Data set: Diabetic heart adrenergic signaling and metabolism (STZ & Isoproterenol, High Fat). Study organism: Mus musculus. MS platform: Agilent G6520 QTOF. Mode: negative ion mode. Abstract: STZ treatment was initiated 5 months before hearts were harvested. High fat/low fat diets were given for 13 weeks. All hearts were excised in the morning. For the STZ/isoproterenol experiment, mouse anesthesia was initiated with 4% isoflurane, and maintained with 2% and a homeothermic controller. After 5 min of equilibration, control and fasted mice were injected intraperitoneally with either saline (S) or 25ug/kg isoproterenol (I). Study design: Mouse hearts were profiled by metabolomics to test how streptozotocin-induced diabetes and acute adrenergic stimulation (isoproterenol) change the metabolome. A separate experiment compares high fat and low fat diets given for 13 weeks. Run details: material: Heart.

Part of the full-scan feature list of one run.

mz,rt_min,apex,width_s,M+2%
407.551,25.06,3.0e3,14,-
850.076,25.06,2.8e3,14,-
502.514,25.06,2.2e3,15,-
890.062,25.06,2.1e3,14,35
673.063,25.08,3.0e3,14,13
336.029,25.08,2.8e3,13,-
852.080,25.09,6.8e3,15,-
382.551,25.11,3.8e3,35,-
381.089,25.11,2.4e3,10,-
453.536,25.11,2.2e3,16,-
174.960,25.14,2.2e3,13,-
966.000,25.14,2.2e3,509,-
352.859,25.14,1.9e3,142,-
198.956,25.26,2.7e3,97,-
337.898,25.29,1.9e3,11,-
136.938,25.39,5.8e3,317,-
258.923,25.41,9.7e3,464,-
312.911,25.56,2.8e3,7,-
505.990,25.61,1.7e4,31,-
304.013,25.61,2.0e3,11,-
395.869,25.61,2.0e3,80,-
474.844,25.63,4.5e3,27,-
788.051,25.64,3.6e3,11,12
534.810,25.64,3.1e3,27,-
744.084,25.66,6.4e4,12,8
371.540,25.66,3.5e4,12,-
766.075,25.66,1.5e4,13,12
382.539,25.66,5.1e3,13,-
527.971,25.66,3.4e3,34,-
456.833,25.66,2.1e3,30,-
338.897,25.66,2.0e3,145,-
184.987,25.69,1.2e4,8,-
263.006,25.69,8.8e3,32,-
198.958,25.69,2.2e3,8,-
134.049,25.69,2.1e3,14,-
194.912,25.74,4.8e3,11,-
426.023,25.76,5.4e3,12,-
154.948,25.77,1.7e4,452,-
274.883,25.81,2.3e3,42,-
521.984,25.82,1.0e4,45,6
